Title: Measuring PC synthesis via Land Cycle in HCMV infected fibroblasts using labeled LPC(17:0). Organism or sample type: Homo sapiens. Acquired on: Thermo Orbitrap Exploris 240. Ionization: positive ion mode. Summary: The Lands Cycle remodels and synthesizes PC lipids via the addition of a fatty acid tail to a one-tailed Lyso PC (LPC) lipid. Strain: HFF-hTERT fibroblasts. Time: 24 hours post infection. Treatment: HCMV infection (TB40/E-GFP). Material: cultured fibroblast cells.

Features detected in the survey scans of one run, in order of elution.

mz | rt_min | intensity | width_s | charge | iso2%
520.4207 | 6.58 | 1.1e5 | 4 | - | -
604.5148 | 6.58 | 9.0e4 | 3 | - | -
542.4259 | 6.58 | 8.4e4 | 16 | - | -
762.5976 | 6.58 | 7.4e4 | 11 | - | -
209.1172 | 6.59 | 2.7e5 | 78 | - | -
576.4967 | 6.59 | 1.8e5 | 7 | - | -
1277.7707 | 6.59 | 1.7e5 | 4 | 1 | -
1061.6792 | 6.59 | 9.7e4 | 3 | - | -
492.4239 | 6.59 | 9.3e4 | 6 | - | -
804.4769 | 6.59 | 8.5e4 | 8 | - | -
440.3581 | 6.59 | 6.5e4 | 10 | - | -
760.5125 | 6.60 | 4.1e5 | 14 | 1 | -
734.5701 | 6.60 | 2.7e5 | 9 | 1 | -
381.1674 | 6.60 | 1.9e5 | 82 | - | -
856.5095 | 6.60 | 1.2e5 | 9 | - | -
489.4154 | 6.60 | 1.0e5 | 20 | - | -
786.5639 | 6.60 | 8.9e4 | 8 | - | -
488.3010 | 6.60 | 7.2e4 | 6 | - | -
749.5155 | 6.60 | 7.1e4 | 6 | - | -
488.3372 | 6.60 | 6.1e4 | 4 | - | -
701.2538 | 6.60 | 5.7e4 | 4 | - | -
548.5034 | 6.61 | 5.5e5 | 5 | 1 | -
601.5192 | 6.61 | 5.3e5 | 5 | 1 | -
818.5905 | 6.61 | 4.7e5 | 5 | 1 | -
881.5129 | 6.61 | 4.6e5 | 6 | 1 | -
823.5460 | 6.61 | 3.6e5 | 6 | 1 | -
827.5985 | 6.61 | 1.5e5 | 28 | - | -
738.6246 | 6.61 | 1.3e5 | 4 | - | -
752.5769 | 6.61 | 7.8e4 | 3 | - | -
448.2693 | 6.61 | 7.5e4 | 36 | - | -
810.5995 | 6.61 | 6.1e4 | 4 | - | -
772.2756 | 6.61 | 6.0e4 | 4 | - | -
469.3652 | 6.62 | 3.2e5 | 4 | 1 | -
938.6695 | 6.62 | 1.5e5 | 6 | 1 | -
528.4070 | 6.62 | 1.3e5 | 14 | - | -
636.5921 | 6.62 | 1.1e5 | 6 | - | -
714.5045 | 6.63 | 6.4e5 | 7 | 1 | -
736.4900 | 6.63 | 4.3e5 | 5 | 1 | -
710.4731 | 6.63 | 1.9e5 | 6 | 1 | -
949.5003 | 6.63 | 1.5e5 | 6 | 1 | -
